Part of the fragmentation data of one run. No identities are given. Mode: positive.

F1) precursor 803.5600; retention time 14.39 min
- LOW [≤ 10 %]: 203.1812 204.2284 729.3011 784.2697
- MID [10–30 %]: 221.1531 730.4659 785.5830
- HIGH [> 30 %]: 219.1844 220.1465 786.5311

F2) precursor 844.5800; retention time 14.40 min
- MID [10–30 %]: 428.4225 455.2784 607.4410 627.3577 640.0374 640.8699 644.2747 656.2589 692.1229 697.3875 759.0804 768.3557 781.5905 786.6151 787.4131
- HIGH [> 30 %]: 408.3187 409.3526 467.1043 567.9053 588.0282 626.2263 716.5220 775.6779 782.4946 784.5830 788.5022 808.4044 825.2413

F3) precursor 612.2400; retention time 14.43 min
- LOW [≤ 10 %]: 297.0911 373.1678 527.6768 552.2120 563.1504 603.9454
- MID [10–30 %]: 520.0279
- HIGH [> 30 %]: 521.1519 595.3105

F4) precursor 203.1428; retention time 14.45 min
- LOW [≤ 10 %]: 109.1438 117.0106 119.1623 121.0952 133.1206 135.1672 144.0083 147.0460 186.9785 188.1959
- MID [10–30 %]: 99.0949 111.0408 159.1410 162.1346 194.0070
- HIGH [> 30 %]: 143.0399 161.1956 185.2183 193.0530

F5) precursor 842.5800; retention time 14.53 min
- MID [10–30 %]: 278.1770 305.0901 485.2888 486.1129 578.3405 599.3737 658.0249 726.6588 730.2382 741.7309 758.7353 781.1783 799.8843
- HIGH [> 30 %]: 463.9795 582.3544 699.3404 722.5335 749.5363 757.4660 758.1224 779.1422 780.3359 782.3561 784.1914 807.1346 808.4378 816.4557 824.5099

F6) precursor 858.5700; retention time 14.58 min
- MID [10–30 %]: 391.3531 521.3401 547.3428 604.3539 640.3583 651.4832 718.1714 828.6024
- HIGH [> 30 %]: 632.2077 658.4926 728.3295 759.9393 773.2292 773.8293 781.6056 798.1997 798.9337 799.7136 800.6805 802.5576 814.3854 817.8085 820.1590 822.3607 823.6035 840.1664 841.0054 841.7166

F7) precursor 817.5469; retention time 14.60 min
- LOW [≤ 10 %]: 171.1902 174.0482 239.9438 240.8541 294.7504 320.6738 388.1240 738.8278 798.5834
- MID [10–30 %]: 179.1065 283.0209
- HIGH [> 30 %]: 219.1743

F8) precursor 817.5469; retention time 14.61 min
- LOW [≤ 10 %]: 179.0627 203.1569 576.3662 632.4373 742.8719 800.6529
- HIGH [> 30 %]: 219.1085 688.2493 744.2941

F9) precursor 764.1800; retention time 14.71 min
- LOW [≤ 10 %]: 657.1777 745.3491
- MID [10–30 %]: 729.0573
- HIGH [> 30 %]: 746.9419

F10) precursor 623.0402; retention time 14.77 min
- LOW [≤ 10 %]: 147.0656 221.0846 400.9848 460.9510
- MID [10–30 %]: 149.0448
- HIGH [> 30 %]: 534.9700

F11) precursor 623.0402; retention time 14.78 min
- LOW [≤ 10 %]: 221.2005 461.0443 565.3436 567.3466 604.8600
- MID [10–30 %]: 401.0215 563.3000 605.5681
- HIGH [> 30 %]: 534.9871

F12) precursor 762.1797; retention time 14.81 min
- LOW [≤ 10 %]: 167.0557 207.0325 239.0942 266.9989 326.9655 344.9761 359.0267
- MID [10–30 %]: 147.0656 221.0844 223.0636 225.0435 285.0105 299.0613 341.0178 415.0362 418.9947 460.9516 489.0553
- HIGH [> 30 %]: 149.0448 281.0511 355.0697 400.9843 475.0029 534.9699

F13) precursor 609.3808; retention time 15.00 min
- LOW [≤ 10 %]: 249.0652 267.0966 302.1736 309.2255 433.3876 435.2245 439.1671 490.9406 520.7679 523.9354 533.8015 547.3141 568.8145 573.6805 577.2307 600.0934
- MID [10–30 %]: 282.9514 363.3328 548.6591 549.3152 551.2639 565.2308 590.6847 592.5134
- HIGH [> 30 %]: 419.3111 475.1595 553.3873 591.5303

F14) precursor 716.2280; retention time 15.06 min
- LOW [≤ 10 %]: 149.0449 221.0842 225.0429 371.1005
- MID [10–30 %]: 223.0638 266.9991 281.0512 285.0101 299.0618 359.0287 429.0888
- HIGH [> 30 %]: 237.0795 341.0179 355.0699

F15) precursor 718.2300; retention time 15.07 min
- LOW [≤ 10 %]: 207.0320 286.0096 287.0069 301.0575
- MID [10–30 %]: 149.0452 223.0646 225.0455 238.0802 239.0752 266.9994 268.9955 282.0532 283.0486 299.0608 342.0181 359.0279 360.0290 361.0256 429.0881 431.0869
- HIGH [> 30 %]: 237.0793 281.0511 285.0095 341.0167 343.0153 355.0697 356.0701 357.0679

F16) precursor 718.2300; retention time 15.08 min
- LOW [≤ 10 %]: 355.0504 356.0850 372.0730 521.0978 682.5247
- MID [10–30 %]: 357.0663 371.0555 373.0408 429.0159 430.0633 445.0848 446.0781 652.9312 668.4288
- HIGH [> 30 %]: 431.0410 447.0970 669.1132 683.1498

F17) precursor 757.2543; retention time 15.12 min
- MID [10–30 %]: 310.7266 513.3328 547.3151 555.1929 579.5338 627.4473 662.3669 681.4774 682.5546 704.5881 719.0017 722.3358 729.1875 730.8112 740.5468 748.7106
- HIGH [> 30 %]: 583.6025 615.2352 672.3488 675.5080 696.9303 697.7372 698.5251 699.3769 700.4030 721.2677 738.8140 739.6937

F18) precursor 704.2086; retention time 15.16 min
- LOW [≤ 10 %]: 149.0448 207.0321 371.1014 429.0887
- MID [10–30 %]: 225.0434 266.9989 285.0095 299.0612 341.0178 359.0280
- HIGH [> 30 %]: 223.0637 281.0510 355.0696

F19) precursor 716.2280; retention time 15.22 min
- LOW [≤ 10 %]: 149.0448 225.0425
- MID [10–30 %]: 223.0638 266.9990 281.0514 285.0092 299.0616 359.0281 429.0881
- HIGH [> 30 %]: 237.0791 341.0172 355.0693

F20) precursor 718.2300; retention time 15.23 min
- LOW [≤ 10 %]: 281.1234 283.1524 299.1226 355.0129 372.2469 521.3803 660.5267 700.6613
- MID [10–30 %]: 357.2304 371.2235 373.0624 429.1027 430.2474 445.1394 446.1426 447.1355 653.2595 668.2284
- HIGH [> 30 %]: 431.1072 669.1840 683.2536

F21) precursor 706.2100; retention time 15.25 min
- LOW [≤ 10 %]: 149.0448 207.0312 227.0372 267.9987 286.0089 300.0596 431.0886
- MID [10–30 %]: 224.0631 225.0562 266.9983 268.9957 282.0518 283.0483 285.0096 287.0071 299.0611 301.0590 341.0175 342.0165 343.0159 359.0284 361.0253
- HIGH [> 30 %]: 223.0638 281.0511 355.0696 356.0707 357.0680

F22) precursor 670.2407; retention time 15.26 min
- LOW [≤ 10 %]: 170.9716 221.0819 258.8282 266.9972 283.2643 343.8482 345.9366 359.0267 400.9823 488.7502 538.8687
- MID [10–30 %]: 223.0629 281.0508 285.0104 299.0617 341.0187
- HIGH [> 30 %]: 355.0696

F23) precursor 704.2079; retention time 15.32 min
- LOW [≤ 10 %]: 149.0446 371.1008 429.0890
- MID [10–30 %]: 225.0434 266.9990 285.0097 299.0612 359.0285
- HIGH [> 30 %]: 223.0637 281.0508 341.0178 355.0696

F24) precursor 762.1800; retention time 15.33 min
- LOW [≤ 10 %]: 549.0228
- MID [10–30 %]: 147.0654 149.0447 221.0845 400.9839 460.9507
- HIGH [> 30 %]: 534.9695

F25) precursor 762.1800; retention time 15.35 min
- LOW [≤ 10 %]: 639.0644
- MID [10–30 %]: 711.1010 727.0753
- HIGH [> 30 %]: 655.0357 745.0161

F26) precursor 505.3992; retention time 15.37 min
- LOW [≤ 10 %]: 221.1636 343.2235 421.1641 442.9787 461.6687
- MID [10–30 %]: 211.2126 223.2431 300.7981 347.1613 349.2661 371.8764 403.1628 411.2639 417.1214 417.9220 431.1731 445.4406 448.1402 459.3394 469.3506 470.1695 488.4630
- HIGH [> 30 %]: 281.1516 282.1358 283.1351 416.3197 447.1527 487.3080

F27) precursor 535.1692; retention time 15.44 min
- LOW [≤ 10 %]: 209.1819 276.1842 289.1665 307.2304 329.3244 331.3337 357.2767 377.2958 392.9460 409.2747 431.3186 435.5050 447.2139 450.1316 461.2759 469.3766 478.4607 481.3653 498.5218 503.4832 508.2535
- MID [10–30 %]: 405.4500 477.1539 499.4430 526.8443
- HIGH [> 30 %]: 475.3161 517.1793 518.2424

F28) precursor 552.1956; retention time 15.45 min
- LOW [≤ 10 %]: 281.1273 349.1878 351.3721 371.1728 419.7172 439.2113 440.3240 463.6543 489.2977 491.3254 493.1837 507.7644 519.3148 521.1750 543.0569 544.1423
- MID [10–30 %]: 296.3582 467.0463 492.2613 494.2524 503.2341 516.7192 533.4166
- HIGH [> 30 %]: 470.2417 495.3657 496.3696 534.4836 535.4137

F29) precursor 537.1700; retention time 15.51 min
- LOW [≤ 10 %]: 179.1935 205.0821 213.1306 279.1704 280.8130 293.1852 367.3460 377.2328 393.3126 407.2878 449.2318 463.2800 465.0612 476.7433 495.3425 502.4125
- MID [10–30 %]: 282.1000 423.2258 432.9881 461.3653 478.5123 492.8407 501.2644 505.0533
- HIGH [> 30 %]: 477.3636 479.2920 519.1429 520.0939

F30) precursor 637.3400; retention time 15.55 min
- LOW [≤ 10 %]: 311.1442 337.1935 353.1982 385.1894 581.2537
- MID [10–30 %]: 367.2038
- HIGH [> 30 %]: 375.0851 431.1398 637.3326

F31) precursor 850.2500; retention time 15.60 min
- LOW [≤ 10 %]: 149.0445 221.0837 223.0638 225.0425 266.9989 297.0819 415.0323
- MID [10–30 %]: 281.0510 285.0097 299.0612 341.0178 359.0280 371.1007 429.0890
- HIGH [> 30 %]: 355.0696

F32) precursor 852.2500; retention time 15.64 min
- LOW [≤ 10 %]: 281.0972 371.1476 372.1949 373.1265 429.2126 431.1231 445.1760 446.1337 447.1684 503.1168 504.1751 505.1882 520.9741 577.1548 578.2172 579.0834 815.3845
- MID [10–30 %]: 355.1239 356.1167 357.0695
- HIGH [> 30 %]: 816.6240 817.2888

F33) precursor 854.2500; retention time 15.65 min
- MID [10–30 %]: 129.9126 266.3325 310.8782 338.1254 383.4178 449.7254 606.2211 621.4523 689.2695 759.5762 834.4547 839.4167
- HIGH [> 30 %]: 355.0716 356.0693 357.0677 358.0641

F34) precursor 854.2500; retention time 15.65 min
- LOW [≤ 10 %]: 359.0518 373.0925 431.1475 447.1420 448.1186 449.1329 505.1910 506.2330 507.1503 581.1562 817.5316
- MID [10–30 %]: 355.0120 356.1437 357.0606 358.1014 818.6255
- HIGH [> 30 %]: 819.2504

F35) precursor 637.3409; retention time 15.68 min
- LOW [≤ 10 %]: 297.0763 311.1244 353.1461 385.1896 417.1204 581.2363
- MID [10–30 %]: 367.1787
- HIGH [> 30 %]: 375.0515 431.1809 637.3495

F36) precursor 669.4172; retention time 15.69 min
- LOW [≤ 10 %]: 321.2007 350.9798 367.1992 425.2540 455.8561 470.3770 481.2507 511.1634 553.3931 567.3021 570.3323 575.0224 587.1323 594.2992 606.3032 609.4117 641.3644 651.8546 652.7505 660.9934
- MID [10–30 %]: 612.0881 613.1948
- HIGH [> 30 %]: 611.2985

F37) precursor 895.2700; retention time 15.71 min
- LOW [≤ 10 %]: 325.6644 549.3049 774.5724 811.0038 876.5108
- MID [10–30 %]: 451.1352 465.1634 521.1686 596.1063 599.1678 599.9214 607.2701 631.1588 656.3494 697.4520 698.4283 732.8049 837.5811 857.5901
- HIGH [> 30 %]: 401.0999 449.0653 464.1245 542.8464 608.5114 673.0299 779.2227 838.4662 839.6641

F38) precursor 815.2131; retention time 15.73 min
- MID [10–30 %]: 232.9437 281.0142 313.3169 437.3991 458.1879 467.3281 623.3199 624.3578 652.4923 695.3715 699.4070 713.4026 730.1083 741.3900 751.2960 776.9423 778.6370 790.1028 795.1182 798.0092
- HIGH [> 30 %]: 355.0370 388.1285 633.0846 697.3872 755.0580 755.7023 771.2514 797.0850

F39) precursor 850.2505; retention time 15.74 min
- LOW [≤ 10 %]: 90.0783 99.1292 114.9632 149.0450 207.0310 225.0443 243.1907 273.2551 280.8741 283.9470 299.0950 310.1823 418.4911 429.0915 443.2069 480.6586 683.7812
- MID [10–30 %]: 223.0646 266.9997 281.0508 285.0104 299.0609 359.0269
- HIGH [> 30 %]: 341.0186 355.0699

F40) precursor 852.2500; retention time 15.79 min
- LOW [≤ 10 %]: 281.0630 371.1423 372.1406 373.0115 429.1832 431.0632 445.1364 446.2640 447.1558 503.0275 505.0302 579.1620 815.4462
- MID [10–30 %]: 355.1613 356.1414 357.0605
- HIGH [> 30 %]: 817.0940

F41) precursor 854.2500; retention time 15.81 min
- LOW [≤ 10 %]: 283.1406 356.0352 358.2137 371.1826 373.0983 431.1333 447.2498 505.1119 579.1723
- MID [10–30 %]: 355.1994 357.0594 818.1249
- HIGH [> 30 %]: 819.2922

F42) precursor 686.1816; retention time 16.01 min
- LOW [≤ 10 %]: 207.0322 297.0823 359.0283 371.1009
- MID [10–30 %]: 225.0429 266.9991 285.0096 341.0179 429.0887
- HIGH [> 30 %]: 223.0638 281.0512 299.0615 355.0697

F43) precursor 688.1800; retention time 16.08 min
- LOW [≤ 10 %]: 209.0273 227.0388 268.9973 286.0109 297.0817 359.0316 361.0269 430.0874
- MID [10–30 %]: 207.0314 224.0642 266.9984 285.0090 287.0057 300.0628 301.0585 341.0176 343.0151 429.0906 431.0872
- HIGH [> 30 %]: 223.0637 225.0573 281.0509 282.0512 283.0481 299.0607 355.0698 356.0707 357.0676

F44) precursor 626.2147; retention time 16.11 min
- LOW [≤ 10 %]: 207.0324 225.0430 371.1033 429.0886
- MID [10–30 %]: 266.9989 285.0099 299.0616 341.0176 359.0292
- HIGH [> 30 %]: 223.0636 281.0513 355.0699

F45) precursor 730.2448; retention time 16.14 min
- LOW [≤ 10 %]: 147.0659 207.0319 221.0844 251.0949 371.1009
- MID [10–30 %]: 149.0448 223.0636 225.0426 266.9992 281.0514 285.0098 299.0616 429.0890
- HIGH [> 30 %]: 341.0179 355.0698 359.0285

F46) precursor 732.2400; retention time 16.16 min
- LOW [≤ 10 %]: 147.0664 207.0315 221.0839 301.0574 430.0900
- MID [10–30 %]: 149.0447 223.0637 225.0434 251.0954 266.9984 282.0494 283.0481 285.0096 287.0074 299.0609 300.0639 342.0172 359.0291 360.0284 429.0906 431.0866
- HIGH [> 30 %]: 281.0514 341.0178 343.0152 355.0694 356.0703 357.0676 361.0259

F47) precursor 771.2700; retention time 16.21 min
- HIGH [> 30 %]: 311.0793 313.2074 354.9949 437.2086 467.4578 517.3528 539.5086 541.4683 588.4786 641.6414 651.3138 652.6791 653.8877 666.4309 673.0922 683.2346 684.4183 686.1328 689.0510 697.4025 699.3953 711.3436 712.8719 735.0131 736.0631 740.3287 752.4402 753.8707

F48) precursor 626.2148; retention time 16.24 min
- LOW [≤ 10 %]: 121.9762 155.8524 216.9246 225.0427 230.0784 260.1674 310.9611 352.3431 359.0309 461.3055 563.0154
- MID [10–30 %]: 266.9982 281.0507 285.0090 299.0607 341.0175
- HIGH [> 30 %]: 223.0636 355.0698

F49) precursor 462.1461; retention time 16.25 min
- LOW [≤ 10 %]: 147.0648 167.0559 307.7777 379.2094
- MID [10–30 %]: 149.0450 359.0272 430.0904
- HIGH [> 30 %]: 341.0177 342.0182 360.0294

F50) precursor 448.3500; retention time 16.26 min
- LOW [≤ 10 %]: 85.1084 99.0876 307.2119 308.1514 431.0788
- MID [10–30 %]: 141.1230 142.1071 289.1515 290.1607
- HIGH [> 30 %]: 432.0697

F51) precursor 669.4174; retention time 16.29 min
- LOW [≤ 10 %]: 583.9453 609.2385 651.5667
- HIGH [> 30 %]: 611.4067

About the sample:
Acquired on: LTQ Velos ETD
Study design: Cerebrospinal fluid from patients with undiagnosed diseases, their relatives and a reference population of people with no known metabolic disease was analysed by lipidomics and metabolomics. Each patient is compared against the reference population to find outlying metabolites and lipids.
Run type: pooled QC
Method: LC-MS/MS lipidomics, positive mode
Data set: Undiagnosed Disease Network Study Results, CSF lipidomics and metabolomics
